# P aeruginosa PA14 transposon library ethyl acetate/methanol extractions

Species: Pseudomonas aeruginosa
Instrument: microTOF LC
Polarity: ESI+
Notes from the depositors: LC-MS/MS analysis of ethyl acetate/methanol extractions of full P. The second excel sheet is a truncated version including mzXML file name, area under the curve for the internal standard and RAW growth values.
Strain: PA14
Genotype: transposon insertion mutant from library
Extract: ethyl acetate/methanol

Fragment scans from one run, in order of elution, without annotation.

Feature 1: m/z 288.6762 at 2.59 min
> 70.063 21;
> 95.059 6;
> 109.059 5;
> 110.071 100;
> 111.072 10;
> 116.070 37;
> 134.073 8;
> 151.123 5;
> 155.090 4;
> 160.051 5;
> 170.073 4;
> 171.031 5;
> 178.133 80;
> 181.103 7;
> 188.110 5;
> 193.134 7;
> 206.126 9;
> 220.046 4;
> 223.156 87;
> 224.157 18;
> 251.153 19;
> 286.207 5

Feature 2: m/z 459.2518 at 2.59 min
> 70.064 14;
> 126.056 7;
> 145.050 4;
> 161.077 4;
> 166.082 3;
> 169.133 24;
> 183.116 4;
> 186.095 4;
> 195.117 5;
> 197.128 12;
> 249.094 4;
> 251.136 6;
> 263.139 100;
> 264.144 19;
> 302.178 5;
> 342.176 4;
> 360.191 70;
> 361.188 12;
> 362.204 4;
> 364.221 8;
> 365.217 5;
> 412.417 4

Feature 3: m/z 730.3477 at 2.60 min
> 70.065 4;
> 130.084 5;
> 147.113 10;
> 167.079 8;
> 168.087 2;
> 215.090 2;
> 217.133 34;
> 218.137 4;
> 226.153 20;
> 243.081 3;
> 244.165 100;
> 245.165 17;
> 246.145 2;
> 257.093 5;
> 340.133 22;
> 341.131 5;
> 391.233 8;
> 459.206 7;
> 460.207 3;
> 487.200 6;
> 488.288 15;
> 489.290 4

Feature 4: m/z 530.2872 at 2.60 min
> 120.080 13;
> 127.084 14;
> 155.083 47;
> 156.084 4;
> 183.147 7;
> 217.134 23;
> 229.155 100;
> 230.158 18;
> 232.101 3;
> 245.127 13;
> 252.133 9;
> 284.135 7;
> 285.148 3;
> 286.173 37;
> 287.186 5;
> 302.149 5;
> 309.681 3;
> 337.231 5;
> 383.232 30;
> 384.230 19;
> 393.204 8;
> 399.188 4

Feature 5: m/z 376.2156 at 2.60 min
> 70.064 15;
> 84.040 8;
> 86.092 10;
> 109.059 8;
> 116.067 8;
> 118.071 7;
> 120.080 41;
> 121.089 15;
> 125.070 8;
> 183.150 9;
> 188.144 9;
> 212.110 11;
> 223.110 8;
> 227.113 9;
> 229.153 100;
> 244.166 17;
> 245.141 8;
> 261.117 9;
> 263.140 7;
> 310.108 15;
> 326.171 12;
> 356.163 8

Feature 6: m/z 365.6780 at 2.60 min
> 70.062 10;
> 84.043 12;
> 120.086 14;
> 122.066 10;
> 130.083 9;
> 147.109 25;
> 167.079 100;
> 168.081 8;
> 196.050 9;
> 211.136 8;
> 213.123 9;
> 214.082 9;
> 217.132 46;
> 218.136 8;
> 226.153 22;
> 229.159 8;
> 244.165 57;
> 245.173 12;
> 259.102 10;
> 266.126 9;
> 276.149 12;
> 345.200 8

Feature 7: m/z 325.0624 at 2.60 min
> 88.019 15;
> 94.066 11;
> 95.074 10;
> 101.008 9;
> 126.049 13;
> 136.006 9;
> 144.038 10;
> 146.021 28;
> 148.025 9;
> 153.065 10;
> 165.073 10;
> 172.041 66;
> 174.087 13;
> 180.053 10;
> 185.087 10;
> 190.032 100;
> 211.081 18;
> 212.082 9;
> 227.098 9;
> 232.072 9;
> 243.125 11;
> 264.133 13

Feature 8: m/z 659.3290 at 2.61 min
> 120.079 13;
> 141.100 16;
> 142.102 9;
> 169.095 50;
> 199.109 19;
> 217.129 7;
> 227.102 39;
> 229.120 18;
> 230.115 8;
> 245.129 6;
> 247.129 8;
> 251.151 8;
> 270.166 8;
> 298.155 8;
> 316.165 9;
> 317.171 13;
> 326.180 7;
> 344.181 100;
> 345.182 18;
> 346.182 7;
> 491.256 6;
> 542.254 7

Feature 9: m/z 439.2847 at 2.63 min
> 70.062 7;
> 86.094 6;
> 98.058 2;
> 116.071 12;
> 126.052 2;
> 183.149 77;
> 184.150 4;
> 211.145 100;
> 212.148 7;
> 229.156 19;
> 230.160 3;
> 324.225 4;
> 326.210 10;
> 327.214 2

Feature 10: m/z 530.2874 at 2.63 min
> 70.065 8;
> 120.079 10;
> 127.085 13;
> 128.089 3;
> 155.081 44;
> 217.132 16;
> 229.155 100;
> 230.161 8;
> 245.127 9;
> 270.145 5;
> 271.115 4;
> 274.156 4;
> 284.140 9;
> 286.177 22;
> 287.165 6;
> 302.158 11;
> 337.223 4;
> 365.218 4;
> 371.207 5;
> 383.228 34;
> 384.233 8;
> 385.238 3

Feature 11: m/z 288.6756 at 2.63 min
> 70.063 14;
> 81.065 5;
> 83.056 10;
> 93.041 18;
> 95.055 10;
> 110.070 100;
> 111.070 11;
> 116.068 11;
> 149.116 6;
> 155.090 6;
> 178.134 51;
> 179.138 16;
> 183.149 10;
> 184.144 6;
> 206.132 10;
> 207.163 6;
> 223.155 78;
> 224.161 22;
> 225.172 7;
> 233.142 12;
> 251.153 21;
> 253.145 5

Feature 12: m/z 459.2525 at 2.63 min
> 70.060 5;
> 99.062 5;
> 116.044 4;
> 142.064 6;
> 154.076 4;
> 167.118 4;
> 169.135 18;
> 172.074 4;
> 197.123 24;
> 215.138 4;
> 216.093 4;
> 263.140 100;
> 264.138 13;
> 326.217 4;
> 331.163 5;
> 343.183 5;
> 360.194 40;
> 361.196 13;
> 362.191 12;
> 364.216 5;
> 387.260 5;
> 392.180 5

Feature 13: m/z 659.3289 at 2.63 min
> 120.079 9;
> 141.100 11;
> 169.096 28;
> 170.099 4;
> 199.110 18;
> 217.132 8;
> 227.103 25;
> 228.105 6;
> 229.117 8;
> 245.128 10;
> 247.127 8;
> 298.150 7;
> 316.168 10;
> 326.176 6;
> 327.167 3;
> 344.181 100;
> 345.185 20;
> 346.183 4;
> 374.169 4;
> 491.245 12;
> 588.303 4;
> 659.337 7

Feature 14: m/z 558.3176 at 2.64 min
> 70.063 3;
> 126.056 2;
> 166.086 3;
> 167.119 3;
> 171.148 5;
> 195.112 6;
> 199.143 5;
> 213.123 2;
> 263.140 82;
> 264.140 10;
> 326.216 3;
> 360.192 100;
> 361.194 16;
> 362.197 4

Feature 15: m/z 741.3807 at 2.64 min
> 120.081 7;
> 155.080 20;
> 183.148 17;
> 211.143 9;
> 217.135 23;
> 230.114 100;
> 231.115 10;
> 240.169 14;
> 245.128 12;
> 252.136 13;
> 284.133 7;
> 302.145 12;
> 337.224 38;
> 365.217 31;
> 371.218 7;
> 440.246 7;
> 484.295 38;
> 485.297 16;
> 512.286 55;
> 513.286 11;
> 594.330 10;
> 741.390 33

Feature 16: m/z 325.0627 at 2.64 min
> 82.060 8;
> 94.075 11;
> 120.044 17;
> 122.073 12;
> 124.110 13;
> 128.049 11;
> 130.046 13;
> 144.046 11;
> 146.026 82;
> 158.057 11;
> 171.147 9;
> 172.040 100;
> 180.044 20;
> 185.161 12;
> 190.031 67;
> 195.150 11;
> 197.123 10;
> 244.132 17;
> 247.027 9;
> 249.165 9;
> 283.035 9;
> 323.197 9

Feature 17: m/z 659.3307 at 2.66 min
> 70.062 3;
> 120.081 7;
> 141.101 21;
> 169.098 25;
> 199.107 19;
> 217.134 8;
> 227.103 35;
> 228.109 3;
> 229.118 12;
> 245.128 10;
> 247.127 8;
> 298.153 6;
> 316.167 14;
> 317.164 4;
> 326.176 5;
> 344.182 100;
> 345.185 20;
> 374.171 3;
> 413.216 4;
> 491.249 15;
> 492.250 3;
> 588.304 3

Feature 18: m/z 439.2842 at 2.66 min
> 70.063 11;
> 86.094 14;
> 98.059 4;
> 116.071 8;
> 120.081 3;
> 126.059 3;
> 140.148 5;
> 183.148 74;
> 184.154 10;
> 211.144 100;
> 212.145 7;
> 226.152 3;
> 229.155 40;
> 230.164 6;
> 242.112 3;
> 258.067 3;
> 301.094 3;
> 324.232 9;
> 326.209 23;
> 327.210 12;
> 344.200 3;
> 380.442 3

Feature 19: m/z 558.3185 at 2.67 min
> 70.062 4;
> 126.057 3;
> 171.148 4;
> 195.113 4;
> 199.143 5;
> 263.140 90;
> 264.141 15;
> 265.140 3;
> 360.191 100;
> 361.195 19;
> 362.197 2

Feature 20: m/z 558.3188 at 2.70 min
> 171.148 6;
> 199.141 7;
> 213.119 3;
> 263.138 93;
> 264.146 10;
> 360.190 100;
> 361.193 25;
> 362.195 3

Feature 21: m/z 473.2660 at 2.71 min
> 136.073 8;
> 137.101 9;
> 168.117 8;
> 169.094 7;
> 197.127 9;
> 204.010 7;
> 209.131 7;
> 217.132 64;
> 229.154 100;
> 230.158 26;
> 245.130 10;
> 247.056 14;
> 247.147 14;
> 260.115 8;
> 305.044 8;
> 314.150 8;
> 326.241 7;
> 351.654 7;
> 359.152 7;
> 360.188 12;
> 373.172 9;
> 376.220 9

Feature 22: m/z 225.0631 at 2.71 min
> 98.017 5;
> 125.970 7;
> 129.036 7;
> 152.051 17;
> 153.041 4;
> 170.057 6;
> 177.136 4;
> 178.028 8;
> 179.059 100;
> 180.063 29;
> 181.086 14;
> 197.068 11;
> 207.053 45;
> 208.053 6;
> 211.136 6

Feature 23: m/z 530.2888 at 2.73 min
> 70.062 7;
> 120.080 9;
> 127.086 20;
> 155.082 38;
> 183.147 3;
> 217.133 13;
> 218.137 3;
> 229.154 100;
> 230.158 7;
> 233.093 3;
> 240.176 3;
> 245.129 7;
> 252.133 3;
> 268.163 4;
> 269.147 3;
> 270.149 3;
> 284.134 5;
> 286.177 18;
> 302.149 9;
> 337.231 3;
> 383.228 18;
> 384.232 6

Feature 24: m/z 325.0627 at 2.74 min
> 84.081 7;
> 94.063 7;
> 98.011 8;
> 100.020 9;
> 120.039 7;
> 138.002 8;
> 144.042 7;
> 146.025 49;
> 161.068 7;
> 164.034 7;
> 172.042 100;
> 173.034 7;
> 174.044 8;
> 185.073 6;
> 190.032 67;
> 191.035 17;
> 206.018 13;
> 206.091 8;
> 214.120 7;
> 221.087 7;
> 246.045 7;
> 280.167 8

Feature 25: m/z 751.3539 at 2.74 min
> 70.062 12;
> 136.076 15;
> 197.124 22;
> 209.094 26;
> 233.139 23;
> 261.123 59;
> 263.137 100;
> 265.129 14;
> 312.153 16;
> 326.177 34;
> 345.122 14;
> 359.804 13;
> 360.199 16;
> 373.153 12;
> 374.166 33;
> 392.170 15;
> 458.175 14;
> 486.122 14;
> 489.236 65;
> 490.241 32;
> 570.274 12;
> 620.229 17

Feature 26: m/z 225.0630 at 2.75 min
> 137.968 6;
> 138.966 6;
> 166.957 5;
> 167.069 7;
> 178.036 6;
> 179.061 100;
> 180.064 13;
> 181.071 10;
> 197.069 11;
> 198.063 5;
> 207.056 50;
> 208.054 4;
> 210.118 5;
> 225.067 9

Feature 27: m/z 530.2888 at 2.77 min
> 70.066 6;
> 120.079 6;
> 127.086 30;
> 155.080 40;
> 156.083 4;
> 183.149 5;
> 217.134 6;
> 229.155 100;
> 230.159 8;
> 245.129 4;
> 256.145 3;
> 274.156 4;
> 284.139 8;
> 286.180 4;
> 287.176 2;
> 302.148 4;
> 371.208 3;
> 383.225 8

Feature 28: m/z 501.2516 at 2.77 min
> 70.061 12;
> 136.075 19;
> 155.078 25;
> 183.148 24;
> 184.076 8;
> 213.088 20;
> 217.132 7;
> 229.094 8;
> 230.113 100;
> 231.112 8;
> 233.128 17;
> 234.135 7;
> 240.172 9;
> 245.122 7;
> 252.137 14;
> 301.191 14;
> 302.150 7;
> 329.186 7;
> 337.223 38;
> 365.220 14;
> 399.201 9;
> 408.188 7

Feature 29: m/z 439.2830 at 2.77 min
> 70.063 20;
> 98.062 11;
> 118.057 7;
> 126.051 6;
> 130.059 6;
> 133.056 6;
> 170.198 9;
> 183.148 21;
> 184.161 8;
> 187.855 6;
> 211.146 21;
> 213.124 6;
> 214.120 7;
> 229.155 100;
> 230.162 7;
> 237.100 6;
> 249.095 6;
> 302.145 7;
> 324.228 6;
> 326.208 69;
> 327.214 13;
> 395.266 7

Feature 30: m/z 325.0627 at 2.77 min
> 85.019 12;
> 114.037 9;
> 128.060 21;
> 144.044 7;
> 146.032 20;
> 147.021 8;
> 160.115 7;
> 163.024 7;
> 172.043 45;
> 174.033 7;
> 180.041 11;
> 190.032 100;
> 191.035 13;
> 192.047 11;
> 207.035 14;
> 208.027 9;
> 212.122 10;
> 220.065 12;
> 224.023 8;
> 248.019 9;
> 261.076 9;
> 279.059 8

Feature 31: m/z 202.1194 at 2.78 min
> 68.012 5;
> 120.042 4;
> 121.047 4;
> 130.064 10;
> 131.068 3;
> 144.054 4;
> 146.057 4;
> 158.060 5;
> 159.067 100;
> 160.072 18;
> 161.068 9;
> 172.077 8;
> 173.073 4;
> 176.983 5;
> 184.074 10;
> 196.041 5;
> 202.121 50

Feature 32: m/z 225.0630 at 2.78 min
> 116.972 3;
> 120.039 4;
> 142.079 4;
> 152.052 9;
> 153.044 6;
> 154.076 3;
> 156.044 3;
> 161.020 3;
> 162.049 3;
> 170.061 10;
> 171.056 3;
> 172.057 3;
> 174.988 5;
> 178.031 3;
> 179.060 100;
> 180.065 11;
> 181.072 4;
> 197.074 5;
> 206.076 3;
> 207.056 37;
> 208.056 8;
> 225.062 8

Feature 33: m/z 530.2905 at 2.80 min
> 70.064 3;
> 120.081 3;
> 127.086 16;
> 155.081 30;
> 156.083 2;
> 183.148 3;
> 217.132 3;
> 229.156 100;
> 230.159 8;
> 274.155 3;
> 284.139 5;
> 302.151 3;
> 376.220 2

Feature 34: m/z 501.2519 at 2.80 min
> 70.062 25;
> 136.077 18;
> 146.057 8;
> 155.079 30;
> 183.147 27;
> 184.070 13;
> 204.138 13;
> 213.087 45;
> 217.135 12;
> 224.130 10;
> 229.104 15;
> 230.114 100;
> 231.115 17;
> 233.128 17;
> 240.175 13;
> 245.127 24;
> 252.135 13;
> 261.123 28;
> 301.195 10;
> 337.225 28;
> 365.217 11;
> 408.187 11

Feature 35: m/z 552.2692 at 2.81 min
> 102.059 14;
> 127.081 13;
> 149.067 13;
> 155.077 19;
> 167.094 13;
> 175.047 14;
> 183.150 14;
> 195.079 25;
> 211.146 25;
> 229.154 77;
> 275.112 14;
> 294.122 13;
> 296.138 31;
> 332.127 14;
> 338.183 12;
> 342.143 63;
> 343.230 13;
> 428.690 13;
> 438.207 19;
> 439.193 100;
> 440.202 17;
> 469.245 14

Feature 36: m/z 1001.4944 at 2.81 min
> 136.073 21;
> 155.078 20;
> 183.147 19;
> 217.124 14;
> 229.157 20;
> 230.114 93;
> 233.130 16;
> 245.126 14;
> 252.135 35;
> 337.222 98;
> 338.233 17;
> 365.216 75;
> 366.225 13;
> 390.174 14;
> 476.248 15;
> 505.246 15;
> 594.327 100;
> 595.321 18;
> 741.389 15;
> 744.400 14;
> 772.402 14;
> 1001.504 35

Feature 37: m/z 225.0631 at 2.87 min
> 129.050 5;
> 152.045 9;
> 153.046 2;
> 169.077 3;
> 170.059 12;
> 171.051 2;
> 175.992 3;
> 178.028 3;
> 179.060 100;
> 180.063 15;
> 181.068 4;
> 182.082 3;
> 184.074 5;
> 196.086 6;
> 197.068 9;
> 198.072 4;
> 207.056 24;
> 208.055 5;
> 209.113 4

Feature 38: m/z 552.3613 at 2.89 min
> 70.062 11;
> 170.090 10;
> 183.149 23;
> 184.031 8;
> 197.140 11;
> 199.186 11;
> 211.143 34;
> 212.150 12;
> 226.148 14;
> 228.988 9;
> 229.154 100;
> 230.155 13;
> 239.179 10;
> 270.061 8;
> 290.091 9;
> 312.097 9;
> 319.118 11;
> 433.003 11;
> 439.339 11;
> 441.172 11;
> 442.230 11;
> 507.216 14

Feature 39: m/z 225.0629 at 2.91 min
> 128.053 5;
> 152.053 8;
> 154.060 4;
> 170.060 12;
> 171.052 10;
> 172.065 3;
> 174.979 6;
> 178.036 3;
> 179.060 100;
> 180.063 18;
> 181.072 7;
> 185.070 4;
> 188.091 3;
> 196.077 3;
> 197.073 2;
> 207.055 49;
> 208.053 5;
> 212.063 3

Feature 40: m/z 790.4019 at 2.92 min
> 120.079 6;
> 155.080 15;
> 217.125 8;
> 229.155 61;
> 230.159 8;
> 233.131 30;
> 234.128 8;
> 245.131 12;
> 261.124 23;
> 286.175 24;
> 287.174 9;
> 337.222 7;
> 383.227 100;
> 384.227 18;
> 385.225 5;
> 408.193 15;
> 505.235 7;
> 530.296 18;
> 531.309 6;
> 562.261 6;
> 627.349 7;
> 790.408 42

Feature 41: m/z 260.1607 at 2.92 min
> 104.052 16;
> 144.981 22;
> 147.084 27;
> 148.069 18;
> 159.071 42;
> 160.072 30;
> 162.060 25;
> 172.113 20;
> 173.087 18;
> 175.061 100;
> 176.064 47;
> 182.065 23;
> 184.083 22;
> 185.087 22;
> 186.090 20;
> 189.072 33;
> 212.063 24;
> 215.128 17;
> 234.945 19;
> 242.153 26;
> 257.115 22;
> 258.180 36

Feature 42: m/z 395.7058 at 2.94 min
> 70.064 22;
> 102.053 9;
> 120.074 20;
> 121.089 10;
> 127.096 16;
> 136.075 72;
> 147.048 11;
> 148.071 17;
> 155.079 10;
> 188.104 10;
> 199.132 11;
> 217.132 89;
> 218.133 17;
> 229.153 23;
> 231.160 9;
> 233.124 25;
> 235.131 11;
> 245.128 100;
> 246.121 12;
> 261.127 31;
> 290.156 18;
> 333.126 10

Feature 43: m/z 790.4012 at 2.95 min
> 70.062 4;
> 120.077 5;
> 126.056 4;
> 127.083 5;
> 136.073 8;
> 155.079 5;
> 217.132 7;
> 229.154 56;
> 230.159 9;
> 233.123 18;
> 245.126 7;
> 252.138 4;
> 261.124 21;
> 270.141 6;
> 286.178 30;
> 383.229 100;
> 384.228 16;
> 390.187 5;
> 394.215 4;
> 408.189 12;
> 530.295 16;
> 790.411 27

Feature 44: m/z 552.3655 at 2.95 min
> 70.060 7;
> 86.094 4;
> 98.057 2;
> 168.158 2;
> 183.147 37;
> 184.151 11;
> 211.143 56;
> 212.157 3;
> 229.154 100;
> 230.157 11;
> 245.097 4;
> 260.068 3;
> 278.213 3;
> 296.233 3;
> 308.193 4;
> 324.236 8;
> 331.198 3;
> 342.236 6;
> 414.698 3;
> 450.986 3;
> 520.523 4;
> 521.236 3

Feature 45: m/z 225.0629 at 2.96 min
> 130.036 4;
> 152.050 11;
> 153.046 6;
> 166.962 3;
> 170.059 3;
> 170.922 2;
> 171.058 7;
> 179.059 100;
> 180.062 11;
> 181.073 3;
> 197.072 5;
> 207.053 36;
> 208.056 9;
> 214.054 3;
> 225.063 20

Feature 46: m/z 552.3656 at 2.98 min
> 70.060 3;
> 86.096 4;
> 126.056 3;
> 155.154 2;
> 183.148 30;
> 184.150 5;
> 211.143 61;
> 212.143 5;
> 229.155 100;
> 230.156 13;
> 255.180 3;
> 306.217 2;
> 307.218 2;
> 324.225 6;
> 325.237 2;
> 342.239 6;
> 343.239 2;
> 438.107 2;
> 439.297 3

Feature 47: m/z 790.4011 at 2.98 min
> 120.080 10;
> 136.074 13;
> 155.082 30;
> 183.150 6;
> 217.132 11;
> 229.154 66;
> 230.162 13;
> 233.128 19;
> 234.128 9;
> 245.131 7;
> 261.124 26;
> 270.141 11;
> 286.178 26;
> 383.227 100;
> 384.232 19;
> 390.186 7;
> 408.184 10;
> 530.299 23;
> 531.285 6;
> 562.257 9;
> 627.350 7;
> 628.349 6

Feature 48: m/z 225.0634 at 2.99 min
> 118.938 3;
> 125.106 3;
> 127.052 2;
> 128.051 4;
> 146.065 3;
> 150.036 9;
> 152.051 6;
> 153.043 7;
> 159.068 3;
> 179.059 100;
> 180.063 19;
> 181.073 14;
> 192.107 3;
> 196.084 3;
> 197.074 6;
> 206.027 3;
> 207.056 27;
> 208.056 13;
> 209.066 2

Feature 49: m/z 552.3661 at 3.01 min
> 70.061 5;
> 86.094 3;
> 110.073 3;
> 156.076 3;
> 166.164 3;
> 183.148 27;
> 184.152 6;
> 211.143 42;
> 212.144 5;
> 229.154 100;
> 230.156 13;
> 306.213 4;
> 307.221 3;
> 324.232 13;
> 325.226 3;
> 326.209 3;
> 342.240 3;
> 426.212 3;
> 439.289 7;
> 482.236 3;
> 516.357 3;
> 552.365 4

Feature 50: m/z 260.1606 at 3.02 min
> 139.131 10;
> 144.038 12;
> 146.049 10;
> 147.068 11;
> 152.946 10;
> 158.056 32;
> 159.064 25;
> 166.937 12;
> 172.091 12;
> 174.061 10;
> 175.063 100;
> 176.066 11;
> 183.064 9;
> 184.100 13;
> 186.095 11;
> 187.100 10;
> 188.068 13;
> 189.071 17;
> 197.051 10;
> 220.093 16;
> 230.115 11;
> 252.942 8

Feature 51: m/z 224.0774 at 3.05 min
> 152.050 12;
> 153.051 4;
> 170.058 4;
> 171.054 8;
> 178.039 2;
> 179.059 100;
> 180.061 15;
> 181.075 13;
> 197.070 11;
> 207.053 33;
> 208.056 3;
> 224.080 4

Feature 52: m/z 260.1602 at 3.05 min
> 133.977 11;
> 142.954 8;
> 147.068 27;
> 154.076 9;
> 159.063 42;
> 162.053 9;
> 167.077 9;
> 172.078 9;
> 175.065 100;
> 176.064 7;
> 180.075 11;
> 184.074 6;
> 186.096 11;
> 188.067 17;
> 189.076 7;
> 196.104 10;
> 201.930 9;
> 202.075 8;
> 210.091 8;
> 211.127 7;
> 242.149 17;
> 252.041 7

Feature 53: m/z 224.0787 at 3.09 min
> 120.047 6;
> 127.053 2;
> 129.043 4;
> 152.046 11;
> 153.044 2;
> 169.069 2;
> 170.063 3;
> 171.054 2;
> 179.059 100;
> 180.064 10;
> 181.072 5;
> 197.070 9;
> 207.055 47;
> 208.061 7;
> 224.082 4

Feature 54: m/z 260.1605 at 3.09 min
> 116.050 6;
> 129.058 7;
> 130.066 5;
> 147.066 10;
> 156.100 4;
> 158.055 6;
> 159.066 25;
> 162.056 11;
> 173.079 9;
> 174.070 6;
> 175.063 42;
> 176.065 9;
> 177.204 5;
> 186.086 8;
> 188.072 11;
> 198.088 5;
> 198.920 4;
> 200.114 5;
> 209.962 5;
> 252.020 4;
> 258.147 6;
> 260.164 100

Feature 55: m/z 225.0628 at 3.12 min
> 100.929 5;
> 128.046 5;
> 130.037 5;
> 140.979 6;
> 152.045 12;
> 153.057 5;
> 154.963 5;
> 170.062 7;
> 171.059 6;
> 178.028 13;
> 179.058 100;
> 180.060 21;
> 181.077 7;
> 184.963 5;
> 196.086 3;
> 196.202 4;
> 197.075 4;
> 207.055 44;
> 208.054 19

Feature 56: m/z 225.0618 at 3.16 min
> 97.967 4;
> 120.043 8;
> 127.995 3;
> 138.966 3;
> 150.036 15;
> 151.045 3;
> 152.051 8;
> 158.964 3;
> 159.072 4;
> 170.052 4;
> 171.064 4;
> 176.983 4;
> 177.043 4;
> 178.034 27;
> 179.059 100;
> 180.054 9;
> 181.064 6;
> 197.081 6;
> 199.078 5;
> 207.051 44;
> 223.196 4;
> 225.059 15

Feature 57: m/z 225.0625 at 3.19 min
> 120.067 5;
> 120.949 6;
> 121.047 6;
> 150.037 6;
> 152.057 4;
> 153.045 4;
> 154.036 7;
> 164.018 5;
> 170.059 14;
> 171.060 4;
> 178.028 7;
> 179.059 97;
> 180.060 31;
> 181.069 5;
> 184.066 4;
> 195.105 3;
> 197.074 16;
> 207.055 100;
> 208.065 17;
> 215.063 4;
> 225.066 27

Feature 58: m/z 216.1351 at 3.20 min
> 83.044 3;
> 145.050 5;
> 158.057 4;
> 159.067 52;
> 160.070 10;
> 172.074 10;
> 173.079 9;
> 174.081 4;
> 183.064 3;
> 186.060 3;
> 186.930 3;
> 188.065 3;
> 216.139 100

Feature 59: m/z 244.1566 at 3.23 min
> 110.113 17;
> 130.073 14;
> 154.068 18;
> 158.057 21;
> 159.063 100;
> 170.065 21;
> 172.078 51;
> 176.111 16;
> 183.815 19;
> 184.062 26;
> 186.086 22;
> 192.054 21;
> 199.060 15;
> 210.109 17;
> 214.114 21

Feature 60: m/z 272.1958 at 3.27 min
> 139.018 18;
> 158.113 13;
> 159.064 33;
> 162.057 8;
> 172.074 36;
> 173.079 12;
> 175.063 35;
> 184.074 15;
> 185.087 17;
> 185.981 10;
> 186.086 15;
> 197.078 8;
> 198.093 14;
> 270.180 19;
> 272.198 100
